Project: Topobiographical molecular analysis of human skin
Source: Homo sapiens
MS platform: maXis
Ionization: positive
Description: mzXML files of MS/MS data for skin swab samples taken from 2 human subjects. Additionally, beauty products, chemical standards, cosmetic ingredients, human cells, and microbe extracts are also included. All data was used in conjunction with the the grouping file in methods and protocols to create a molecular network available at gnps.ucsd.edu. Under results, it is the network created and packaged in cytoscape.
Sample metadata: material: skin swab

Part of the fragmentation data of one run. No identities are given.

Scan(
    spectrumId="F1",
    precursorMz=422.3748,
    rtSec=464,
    mz_values=[407.3664, 406.3606, 405.3561, 405.2137, 299.2900, 293.1705, 255.2621, 252.0487, 251.0461, 237.1176, 222.1107, 217.1897, 196.1270, 195.1218, 177.1147, 171.1367, 134.0889, 133.0857],
    intensity_values=[94, 347, 999, 51, 135, 67, 56, 149, 620, 54, 54, 51, 72, 462, 91, 51, 65, 146]
)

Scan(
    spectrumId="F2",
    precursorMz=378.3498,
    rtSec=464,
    mz_values=[363.3330, 362.3327, 361.3301, 339.1794, 338.1097, 337.1063, 299.1142, 255.0839, 211.2399, 179.1108, 155.1743, 152.0980, 151.0961, 141.1639, 141.0750, 133.0867, 119.0838, 115.9651],
    intensity_values=[69, 244, 999, 114, 69, 90, 58, 60, 157, 58, 152, 148, 972, 67, 56, 320, 69, 60]
)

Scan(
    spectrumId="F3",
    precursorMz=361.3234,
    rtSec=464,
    mz_values=[361.3283, 164.0782, 163.0746, 151.0942, 106.0358, 105.0337],
    intensity_values=[43, 141, 999, 86, 61, 296]
)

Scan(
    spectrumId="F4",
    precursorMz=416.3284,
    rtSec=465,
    mz_values=[416.3305, 414.4282, 400.3128, 399.3080, 396.4178, 382.3038, 381.3013, 339.2863, 240.2383, 239.2342, 143.0701, 126.0636, 125.0593, 115.0748, 113.0589, 109.0997, 97.0642, 95.0847],
    intensity_values=[59, 379, 183, 606, 312, 206, 359, 50, 145, 591, 999, 61, 606, 59, 64, 49, 191, 86]
)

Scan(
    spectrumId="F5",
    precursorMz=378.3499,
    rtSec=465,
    mz_values=[361.3280, 357.1902, 341.3010, 339.2801, 339.1763, 338.1633, 337.1046, 269.1000, 241.0706, 200.1452, 179.1052, 151.0955, 142.9989, 133.0841, 130.9974, 116.9821, 105.0706, 89.0608],
    intensity_values=[511, 165, 110, 103, 230, 142, 116, 107, 107, 84, 149, 999, 91, 333, 158, 84, 220, 103]
)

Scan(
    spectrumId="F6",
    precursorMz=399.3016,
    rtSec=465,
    mz_values=[396.3649, 381.3003, 366.2643, 365.2620, 257.2509, 240.2384, 239.2358, 221.2213, 143.0700, 137.1315, 126.0596, 125.0578, 115.0750, 109.1023, 109.0655, 97.1018, 97.0639, 95.0839],
    intensity_values=[164, 129, 132, 167, 109, 177, 909, 145, 745, 132, 132, 999, 135, 170, 125, 151, 132, 199]
)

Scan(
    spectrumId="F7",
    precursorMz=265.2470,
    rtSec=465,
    mz_values=[248.2437, 247.2407, 224.1029, 205.1917, 167.1136, 165.1634, 154.1271, 151.1479, 149.1351, 135.1153, 125.0937, 124.1194, 111.1165, 109.0997, 107.0825, 95.0843, 95.0524, 91.0533],
    intensity_values=[211, 999, 148, 234, 120, 148, 126, 154, 120, 245, 143, 120, 223, 274, 274, 120, 120, 114]
)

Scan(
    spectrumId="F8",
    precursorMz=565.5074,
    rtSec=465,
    mz_values=[548.5082, 547.5089, 529.4958, 310.2823, 309.2767, 284.2655, 283.2624, 266.2550, 265.2514, 248.2430, 247.2415, 213.1852, 209.1868, 185.1528, 181.1560, 149.1311, 135.1163, 109.1008],
    intensity_values=[49, 87, 109, 50, 94, 117, 433, 230, 999, 50, 154, 42, 45, 51, 42, 49, 56, 42]
)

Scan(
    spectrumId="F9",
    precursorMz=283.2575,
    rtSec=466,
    mz_values=[265.2517, 247.2416, 209.1896, 191.1786, 181.1592, 177.1624, 167.1409, 163.1482, 153.1270, 149.1313, 143.1065, 139.1105, 135.1155, 125.0953, 121.1003, 111.0792, 109.1001, 107.0846],
    intensity_values=[515, 999, 176, 374, 253, 291, 277, 317, 459, 606, 197, 303, 442, 252, 428, 176, 242, 175]
)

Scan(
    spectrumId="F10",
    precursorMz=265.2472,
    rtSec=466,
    mz_values=[248.2429, 247.2394, 205.1965, 177.1613, 167.1452, 155.0739, 153.1262, 151.1484, 149.1322, 139.1135, 135.1154, 123.1148, 121.0987, 111.1137, 110.1020, 109.1011, 97.0991, 97.0635],
    intensity_values=[151, 999, 123, 262, 111, 106, 119, 98, 315, 102, 422, 164, 401, 184, 94, 151, 258, 111]
)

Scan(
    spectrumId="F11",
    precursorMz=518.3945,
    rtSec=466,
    mz_values=[503.3885, 485.3686, 484.3680, 483.3666, 481.3905, 481.3480, 315.2778, 314.2758, 313.2721, 310.2819, 309.2781, 246.1409, 245.1377, 243.1216, 228.1293, 227.1260, 177.0898, 105.0307],
    intensity_values=[56, 46, 293, 697, 49, 107, 82, 362, 923, 116, 225, 207, 999, 65, 96, 754, 77, 52]
)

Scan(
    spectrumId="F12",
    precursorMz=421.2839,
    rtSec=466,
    mz_values=[421.2893, 405.3542, 405.2174, 384.3377, 383.3286, 365.3209, 313.2901, 252.0488, 251.0458, 233.0328, 175.0114, 153.0693, 145.1007, 143.0685],
    intensity_values=[326, 62, 56, 50, 77, 60, 44, 100, 999, 48, 47, 67, 47, 57]
)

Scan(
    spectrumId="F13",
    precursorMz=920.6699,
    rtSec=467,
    mz_values=[800.3910, 790.9893, 789.9891, 677.9771, 657.9767, 566.9600, 565.9606, 543.9661, 454.9332, 453.9476, 451.9546, 433.9433, 321.9298, 319.9300, 250.9107, 247.9325, 229.9221, 177.0905],
    intensity_values=[140, 196, 999, 674, 142, 208, 374, 217, 254, 233, 161, 149, 483, 133, 215, 471, 147, 145]
)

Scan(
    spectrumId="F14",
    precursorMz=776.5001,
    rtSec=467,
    mz_values=[776.5114, 760.4863, 759.4885, 742.4834, 741.4751, 687.4308, 601.3188, 541.3734, 473.2675, 402.2233, 401.2131, 365.1324, 342.2742, 341.2692, 273.1718, 201.1113, 129.0528, 111.0439],
    intensity_values=[779, 358, 591, 280, 358, 215, 280, 385, 445, 215, 999, 362, 555, 889, 431, 706, 367, 591]
)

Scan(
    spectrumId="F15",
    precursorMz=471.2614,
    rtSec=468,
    mz_values=[469.3607, 459.2769, 437.3661, 428.2057, 410.3510, 409.3468, 351.7061, 351.1969, 340.7153, 340.2089, 295.2243, 254.1407, 232.1279, 210.1159, 188.1044, 173.1225, 137.1317, 133.0831],
    intensity_values=[999, 387, 398, 387, 500, 428, 438, 683, 418, 662, 357, 530, 520, 652, 612, 418, 398, 489]
)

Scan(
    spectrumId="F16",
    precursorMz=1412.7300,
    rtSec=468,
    mz_values=[716.3286, 695.4222, 688.8839, 601.3275, 577.3063, 473.2738, 402.2220, 401.2166, 383.2047, 377.1974, 273.1660, 202.1202, 201.1119, 177.0903, 169.0953, 155.0917, 129.0527, 127.0560],
    intensity_values=[229, 205, 205, 213, 303, 237, 328, 655, 213, 491, 729, 229, 999, 450, 205, 270, 197, 205]
)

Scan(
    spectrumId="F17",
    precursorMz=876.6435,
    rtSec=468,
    mz_values=[861.6495, 860.6592, 859.6312, 859.5031, 537.3741, 476.2930, 471.2761, 365.1370, 358.3328, 283.2598, 225.1513, 221.1367, 205.1577, 177.1087, 155.1071, 145.0199, 133.0831, 123.0453],
    intensity_values=[312, 541, 999, 266, 422, 293, 532, 458, 266, 403, 257, 376, 275, 413, 257, 257, 697, 266]
)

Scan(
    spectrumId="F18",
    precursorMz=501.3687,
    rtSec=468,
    mz_values=[484.3707, 483.3660, 481.3499, 314.2774, 313.2715, 246.1397, 245.1372, 244.1198, 243.1197, 239.2379, 228.1320, 227.1270, 171.1017, 153.0886, 125.0987, 123.0818, 97.1022, 95.0861],
    intensity_values=[132, 514, 77, 288, 614, 176, 999, 44, 59, 64, 158, 928, 64, 46, 96, 50, 43, 45]
)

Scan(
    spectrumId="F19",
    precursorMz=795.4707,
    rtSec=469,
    mz_values=[792.5429, 791.5365, 711.4680, 670.3499, 669.3477, 583.2746, 523.3511, 523.2868, 490.7413, 479.3026, 465.3753, 455.2809, 455.2281, 446.3077, 325.1935, 302.1996, 200.1454, 142.9681],
    intensity_values=[542, 542, 508, 728, 863, 508, 592, 575, 457, 525, 677, 999, 525, 423, 491, 525, 491, 440]
)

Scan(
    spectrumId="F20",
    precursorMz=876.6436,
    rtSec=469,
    mz_values=[874.5954, 872.1529, 860.6384, 859.6381, 577.2928, 537.3727, 535.3998, 524.3639, 471.2721, 467.3494, 439.2794, 437.3355, 353.2127, 337.1033, 221.1413, 219.1242, 177.1105, 174.1408],
    intensity_values=[485, 375, 301, 999, 206, 492, 250, 323, 228, 220, 294, 264, 206, 242, 294, 206, 316, 191]
)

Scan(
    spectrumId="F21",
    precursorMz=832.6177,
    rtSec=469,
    mz_values=[816.6201, 815.6046, 718.4214, 523.3590, 522.3438, 521.3472, 381.2813, 362.2500, 357.3297, 337.1042, 313.3023, 304.2284, 269.7122, 207.1015, 177.1124, 163.1131, 155.1805, 133.0862],
    intensity_values=[295, 999, 154, 266, 165, 550, 160, 160, 207, 195, 201, 231, 165, 171, 372, 142, 160, 396]
)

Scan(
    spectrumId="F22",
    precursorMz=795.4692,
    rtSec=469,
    mz_values=[793.5646, 792.6028, 792.5344, 791.5435, 724.4507, 669.3549, 577.3030, 510.3189, 509.3093, 477.2915, 455.2812, 451.3226, 405.2621, 394.2973, 370.1597, 365.1367, 130.0563, 109.1030],
    intensity_values=[999, 515, 454, 908, 560, 500, 727, 545, 712, 500, 666, 636, 575, 424, 424, 787, 424, 500]
)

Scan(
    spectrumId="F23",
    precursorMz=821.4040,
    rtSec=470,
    mz_values=[681.2683, 620.2978, 619.2955, 618.2977, 617.2928, 601.2856, 600.2881, 599.2784, 579.3131, 578.3028, 577.3003, 495.2645, 477.2384, 441.2073, 411.3621, 405.1802, 201.1106, 177.0892],
    intensity_values=[235, 194, 194, 413, 628, 277, 330, 999, 241, 340, 215, 204, 241, 215, 335, 309, 293, 298]
)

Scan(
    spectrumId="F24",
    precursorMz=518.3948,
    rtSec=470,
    mz_values=[485.3717, 484.3680, 483.3670, 482.3559, 481.3506, 314.2744, 313.2723, 246.1418, 245.1377, 228.1296, 227.1273, 177.0902, 125.0950, 97.1007],
    intensity_values=[92, 382, 999, 43, 43, 72, 369, 82, 483, 79, 638, 43, 50, 47]
)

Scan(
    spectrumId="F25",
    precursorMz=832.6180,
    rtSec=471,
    mz_values=[817.6161, 816.6074, 815.6024, 727.5629, 591.3536, 523.3505, 485.3612, 484.3689, 483.3694, 469.3330, 395.2390, 365.1332, 328.3193, 313.3037, 311.2912, 243.1467, 177.1130, 133.0843],
    intensity_values=[248, 568, 999, 268, 222, 614, 215, 372, 509, 268, 196, 470, 307, 353, 196, 196, 300, 242]
)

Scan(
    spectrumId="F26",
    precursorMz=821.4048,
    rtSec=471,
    mz_values=[819.5642, 818.5432, 800.4324, 618.2971, 617.2927, 600.2889, 599.2806, 578.3033, 495.2512, 411.3632, 377.1927, 305.0743, 241.1111, 227.0563, 183.0999, 177.0884, 105.0343, 101.0585],
    intensity_values=[143, 139, 149, 197, 999, 228, 935, 178, 162, 270, 311, 184, 139, 139, 155, 399, 216, 222]
)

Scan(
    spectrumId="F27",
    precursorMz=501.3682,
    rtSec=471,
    mz_values=[485.3745, 484.3703, 483.3670, 314.2776, 313.2717, 246.1403, 245.1376, 229.1336, 228.1285, 227.1272, 189.1124, 177.0900, 125.0948, 107.0856, 95.0868],
    intensity_values=[94, 272, 999, 69, 331, 49, 357, 42, 57, 406, 90, 50, 68, 40, 54]
)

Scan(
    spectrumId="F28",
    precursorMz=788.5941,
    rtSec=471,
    mz_values=[773.5865, 773.5034, 772.5798, 771.5806, 755.4915, 472.2657, 471.2728, 365.1337, 357.3384, 313.3101, 309.1887, 265.1681, 225.2576, 221.1369, 201.1093, 177.1091, 133.0857, 111.0431],
    intensity_values=[103, 152, 346, 999, 83, 66, 98, 101, 149, 106, 100, 79, 78, 173, 115, 127, 227, 66]
)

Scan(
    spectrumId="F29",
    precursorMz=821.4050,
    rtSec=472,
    mz_values=[800.4472, 618.2965, 617.2913, 600.2833, 599.2778, 579.3044, 578.2994, 495.2510, 483.2307, 345.1282, 295.1485, 255.1588, 183.1018, 178.0921, 177.0903, 129.0543, 111.0451, 105.0336],
    intensity_values=[146, 453, 999, 387, 915, 215, 259, 170, 144, 165, 162, 183, 175, 194, 662, 173, 154, 298]
)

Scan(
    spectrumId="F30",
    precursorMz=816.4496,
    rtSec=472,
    mz_values=[801.4460, 800.4370, 799.4401, 617.2916, 605.3458, 599.2790, 579.3072, 578.3013, 577.2992, 471.2707, 378.1970, 377.1959, 255.1588, 201.1118, 178.0940, 177.0902, 111.0423, 105.0330],
    intensity_values=[59, 128, 400, 183, 112, 167, 58, 284, 999, 98, 78, 150, 57, 84, 111, 496, 100, 180]
)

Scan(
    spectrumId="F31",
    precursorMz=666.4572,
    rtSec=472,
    mz_values=[664.4518, 663.4718, 658.4578, 657.9454, 651.4423, 650.4903, 366.1410, 365.1364, 333.1895, 325.2025, 313.3023, 312.2964, 311.2922, 309.2722, 298.7395, 227.2019, 181.0878, 133.0844],
    intensity_values=[139, 142, 112, 199, 88, 97, 103, 127, 103, 115, 106, 486, 999, 205, 88, 124, 91, 263]
)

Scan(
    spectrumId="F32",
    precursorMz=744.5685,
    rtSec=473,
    mz_values=[729.5574, 728.5600, 727.5552, 504.3246, 503.3015, 397.2356, 357.3362, 353.2141, 337.1061, 313.3103, 309.1934, 269.2788, 265.1614, 221.1364, 177.1120, 175.0944, 133.0842, 117.0897],
    intensity_values=[155, 447, 999, 77, 123, 69, 159, 70, 76, 278, 120, 69, 165, 263, 181, 69, 193, 82]
)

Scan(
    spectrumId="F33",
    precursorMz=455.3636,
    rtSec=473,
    mz_values=[439.1980, 438.3522, 361.3311, 323.2557, 287.1129, 263.2116, 239.2359, 199.1322, 193.1118, 177.1683, 173.0746, 160.1230, 155.0987, 151.0998, 143.1060, 125.0959, 117.0918, 97.1005],
    intensity_values=[404, 281, 999, 382, 303, 269, 685, 494, 269, 326, 281, 269, 292, 382, 730, 573, 505, 427]
)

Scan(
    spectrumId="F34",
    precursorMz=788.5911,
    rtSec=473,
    mz_values=[774.5114, 773.5039, 771.5806, 755.4911, 630.3664, 629.3539, 541.3674, 450.3254, 449.3206, 429.2484, 415.2335, 341.2650, 215.1243, 201.1117, 184.0778, 183.0989, 129.0532, 111.0436],
    intensity_values=[582, 999, 337, 449, 390, 347, 304, 294, 694, 321, 444, 449, 395, 427, 273, 273, 556, 465]
)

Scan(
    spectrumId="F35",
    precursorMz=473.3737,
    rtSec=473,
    mz_values=[471.2676, 457.3769, 456.3745, 455.3719, 439.3433, 314.2757, 313.2730, 239.2356, 217.1422, 199.1317, 143.1042, 125.0949],
    intensity_values=[82, 47, 248, 999, 52, 66, 471, 114, 195, 41, 69, 42]
)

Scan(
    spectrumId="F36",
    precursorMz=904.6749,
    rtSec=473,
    mz_values=[902.6459, 902.5333, 901.5983, 888.6632, 887.6649, 859.9184, 495.3615, 449.3276, 406.7963, 347.2759, 311.2945, 297.1848, 283.2632, 231.1928, 219.1395, 207.1358, 173.1517, 117.0890],
    intensity_values=[467, 584, 480, 493, 999, 363, 376, 519, 415, 415, 415, 389, 610, 636, 506, 376, 778, 506]
)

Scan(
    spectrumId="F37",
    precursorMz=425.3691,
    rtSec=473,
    mz_values=[408.3621, 407.3636, 386.2378, 385.2353, 245.1897, 229.1955, 217.1949, 203.1754, 189.1650, 187.1478, 147.1168, 135.1151, 133.1010, 121.1010, 119.0849, 109.0994, 105.0711, 95.0867],
    intensity_values=[197, 999, 160, 207, 307, 197, 154, 170, 150, 357, 180, 160, 307, 244, 231, 287, 194, 234]
)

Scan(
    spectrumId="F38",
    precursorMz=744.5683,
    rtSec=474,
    mz_values=[741.4935, 729.5576, 728.5554, 727.5540, 725.5024, 441.2652, 385.2327, 357.3359, 353.2145, 313.3083, 309.1869, 283.2630, 265.1683, 221.1403, 177.1119, 175.0934, 173.1539, 133.0852],
    intensity_values=[98, 158, 761, 999, 94, 100, 337, 127, 132, 283, 103, 107, 129, 96, 424, 109, 134, 355]
)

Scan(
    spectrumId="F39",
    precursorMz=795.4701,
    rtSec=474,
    mz_values=[793.5531, 791.5302, 774.5182, 605.3397, 577.2986, 563.3517, 524.2969, 523.2888, 495.2910, 469.2368, 455.2193, 449.3188, 385.2257, 377.1937, 365.1355, 129.0530, 111.0417, 105.0322],
    intensity_values=[457, 438, 419, 447, 999, 409, 447, 466, 495, 485, 457, 676, 400, 542, 447, 618, 647, 438]
)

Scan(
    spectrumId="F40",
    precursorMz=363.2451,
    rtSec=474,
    mz_values=[361.7439, 361.2397, 325.6776, 325.1990, 299.7127, 243.0986, 207.1043, 164.0769, 163.0743, 150.0261, 149.0215, 122.0285, 121.0271, 115.0100, 106.0337, 105.0317, 100.1191, 99.1131],
    intensity_values=[166, 157, 71, 100, 71, 114, 66, 308, 234, 180, 999, 60, 103, 66, 94, 86, 71, 63]
)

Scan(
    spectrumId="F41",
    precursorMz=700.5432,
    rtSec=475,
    mz_values=[685.5322, 684.5315, 683.5291, 459.2765, 441.2662, 357.3352, 353.2139, 338.1060, 337.1042, 314.3103, 313.3112, 269.2808, 265.1642, 225.2572, 221.1383, 177.1117, 163.0721, 133.0851],
    intensity_values=[85, 400, 999, 115, 73, 161, 112, 86, 465, 51, 251, 65, 110, 55, 109, 213, 54, 179]
)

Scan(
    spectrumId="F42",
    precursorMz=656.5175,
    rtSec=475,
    mz_values=[653.4281, 641.5071, 640.5065, 639.5052, 624.3984, 416.2578, 415.2521, 371.2324, 358.3391, 357.3345, 353.2145, 313.3076, 309.1931, 225.2533, 221.1388, 177.1115, 133.0851, 89.0578],
    intensity_values=[63, 145, 459, 999, 44, 88, 170, 72, 71, 87, 50, 196, 49, 43, 131, 151, 160, 48]
)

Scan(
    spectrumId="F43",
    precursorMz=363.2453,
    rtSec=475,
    mz_values=[361.2376, 355.2158, 339.1468, 332.2150, 265.1420, 253.0987, 243.0991, 209.1896, 179.1320, 167.0340, 164.0777, 163.0738, 163.0293, 150.0265, 149.0236, 123.1159, 106.0381, 105.0313],
    intensity_values=[151, 98, 115, 98, 115, 102, 138, 107, 93, 151, 342, 541, 98, 231, 999, 120, 298, 222]
)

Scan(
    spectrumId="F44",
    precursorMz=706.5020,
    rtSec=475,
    mz_values=[703.5750, 703.5417, 702.5610, 567.4136, 543.4507, 542.4527, 465.7432, 458.2860, 377.1951, 366.1385, 365.1347, 228.1330, 227.1358, 203.1707, 191.1552, 177.0925, 129.0696, 105.0317],
    intensity_values=[75, 101, 120, 48, 55, 61, 46, 48, 128, 248, 999, 51, 65, 50, 50, 68, 48, 118]
)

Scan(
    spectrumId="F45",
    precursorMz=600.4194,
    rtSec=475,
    mz_values=[598.4459, 592.9249, 592.4165, 591.9161, 563.4283, 540.3657, 425.3380, 395.3764, 365.1365, 356.7801, 347.2719, 313.3034, 312.2987, 311.2946, 178.1170, 177.1091, 137.1348, 100.0893],
    intensity_values=[136, 133, 126, 206, 129, 94, 157, 237, 618, 94, 94, 101, 475, 999, 147, 136, 87, 87]
)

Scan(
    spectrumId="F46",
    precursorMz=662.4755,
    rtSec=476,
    mz_values=[660.5457, 660.3746, 659.5391, 659.4797, 659.4439, 658.5364, 643.5621, 643.5103, 642.5068, 527.4322, 525.1810, 467.3923, 385.2361, 311.2970, 251.1919, 177.1181, 151.0965, 123.0806],
    intensity_values=[703, 406, 878, 318, 549, 999, 406, 329, 494, 395, 318, 406, 318, 318, 296, 285, 758, 296]
)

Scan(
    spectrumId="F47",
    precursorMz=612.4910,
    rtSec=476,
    mz_values=[597.4800, 596.4827, 595.4755, 507.4218, 371.2250, 358.3403, 357.3351, 313.3082, 265.1624, 221.1363, 177.1113, 133.0860, 117.0875],
    intensity_values=[98, 418, 999, 44, 158, 69, 110, 83, 71, 77, 157, 149, 70]
)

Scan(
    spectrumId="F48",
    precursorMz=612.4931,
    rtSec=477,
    mz_values=[597.4827, 596.4784, 595.4769, 371.2252, 357.3355, 313.3093, 309.1881, 265.1640, 221.1371, 177.1116, 133.0858],
    intensity_values=[88, 406, 999, 148, 117, 106, 42, 40, 72, 130, 146]
)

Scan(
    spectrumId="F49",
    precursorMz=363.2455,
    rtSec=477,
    mz_values=[164.0784, 163.0751, 150.0296, 149.0227, 121.0991, 121.0298, 106.0356, 105.0332],
    intensity_values=[329, 243, 69, 999, 66, 186, 73, 107]
)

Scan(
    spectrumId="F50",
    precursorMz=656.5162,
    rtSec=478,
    mz_values=[654.4266, 641.4821, 640.5024, 639.5004, 638.4845, 572.2557, 415.2585, 397.2343, 357.3345, 340.2240, 311.2313, 309.2318, 266.1680, 265.1621, 263.2342, 232.1261, 159.0998, 147.0741],
    intensity_values=[164, 164, 438, 999, 128, 123, 128, 164, 169, 128, 123, 119, 132, 169, 119, 128, 128, 114]
)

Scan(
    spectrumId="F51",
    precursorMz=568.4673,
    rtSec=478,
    mz_values=[553.4570, 552.4542, 551.4507, 357.3328, 327.2003, 313.3087, 221.1378, 177.1115, 133.0850],
    intensity_values=[61, 313, 999, 74, 226, 109, 64, 100, 101]
)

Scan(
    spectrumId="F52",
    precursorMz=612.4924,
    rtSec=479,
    mz_values=[597.4809, 596.4781, 595.4766, 551.4504, 463.3927, 372.2270, 371.2246, 358.3400, 357.3335, 313.3087, 283.1732, 265.1682, 221.1368, 177.1128, 133.0847],
    intensity_values=[117, 405, 999, 41, 54, 44, 226, 42, 94, 164, 43, 44, 42, 188, 66]
)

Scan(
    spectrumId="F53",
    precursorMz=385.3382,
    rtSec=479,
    mz_values=[385.3439, 383.3123, 383.2479, 368.3383, 367.3329, 325.2903, 273.2157, 233.2264, 214.1685, 213.1635, 199.1484, 187.1503, 161.1286, 159.1184, 148.0957, 133.1036, 118.0813, 117.0696],
    intensity_values=[999, 131, 136, 357, 796, 199, 181, 190, 127, 167, 122, 185, 145, 176, 118, 118, 136, 154]
)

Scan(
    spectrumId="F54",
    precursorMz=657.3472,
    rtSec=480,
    mz_values=[625.4343, 546.2427, 545.2388, 455.3343, 387.2007, 378.1929, 369.1914, 315.2457, 314.2406, 227.1259, 213.1091, 201.1122, 178.0933, 177.0906, 175.1303, 123.0436, 111.0437, 105.0330],
    intensity_values=[274, 243, 300, 217, 642, 233, 456, 352, 274, 280, 264, 269, 373, 999, 223, 254, 342, 813]
)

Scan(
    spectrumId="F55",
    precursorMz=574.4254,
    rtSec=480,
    mz_values=[555.4526, 518.3867, 507.4453, 487.5881, 405.3018, 395.3769, 347.2902, 337.1028, 311.2944, 303.1991, 297.2430, 284.0453, 197.0102, 186.0820, 178.1132, 177.0891, 145.0676, 141.1174],
    intensity_values=[813, 558, 558, 558, 534, 999, 558, 929, 558, 534, 720, 534, 604, 534, 627, 604, 558, 534]
)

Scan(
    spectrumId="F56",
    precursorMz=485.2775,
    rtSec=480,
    mz_values=[483.2734, 471.3406, 469.3540, 466.3866, 465.3675, 451.3391, 422.7365, 406.3538, 405.3568, 362.2232, 241.1509, 227.2659, 210.1511, 195.1206, 179.0928, 178.0932, 177.0885, 106.0347],
    intensity_values=[439, 395, 362, 746, 362, 384, 274, 538, 999, 318, 571, 285, 285, 329, 417, 472, 549, 373]
)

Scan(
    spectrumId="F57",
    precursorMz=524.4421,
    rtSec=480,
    mz_values=[509.4302, 508.4280, 507.4245, 313.3093, 283.1745, 177.1116, 133.0853],
    intensity_values=[47, 285, 999, 75, 195, 88, 114]
)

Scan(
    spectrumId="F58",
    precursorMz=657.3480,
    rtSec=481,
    mz_values=[625.4288, 622.4309, 516.3458, 483.3679, 370.3278, 370.1910, 369.1818, 359.2326, 309.2760, 267.1485, 262.1901, 227.1289, 178.0936, 177.0900, 121.0969, 119.0837, 111.0457, 105.0325],
    intensity_values=[792, 390, 426, 414, 378, 390, 609, 378, 451, 475, 378, 743, 597, 999, 451, 500, 439, 524]
)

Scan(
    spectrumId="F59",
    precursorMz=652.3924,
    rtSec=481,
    mz_values=[649.5001, 636.3769, 635.3768, 523.2559, 513.3436, 378.1986, 377.1943, 337.1578, 337.1030, 313.2374, 201.1098, 179.0947, 177.0907, 129.0548, 123.0448, 111.0423, 105.0339, 101.0576],
    intensity_values=[88, 74, 126, 97, 202, 116, 396, 102, 218, 328, 192, 161, 999, 204, 90, 93, 439, 83]
)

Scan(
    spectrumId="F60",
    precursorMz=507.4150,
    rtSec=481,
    mz_values=[428.3409, 427.3385, 419.3694, 357.3381, 335.2549, 313.3100, 283.1747, 269.2849, 239.1464, 225.2554, 177.1141, 151.0994, 144.0613, 133.0859, 120.0860, 113.1296, 105.0686, 95.0505],
    intensity_values=[378, 999, 83, 77, 74, 145, 319, 86, 148, 77, 83, 77, 74, 364, 71, 106, 74, 95]
)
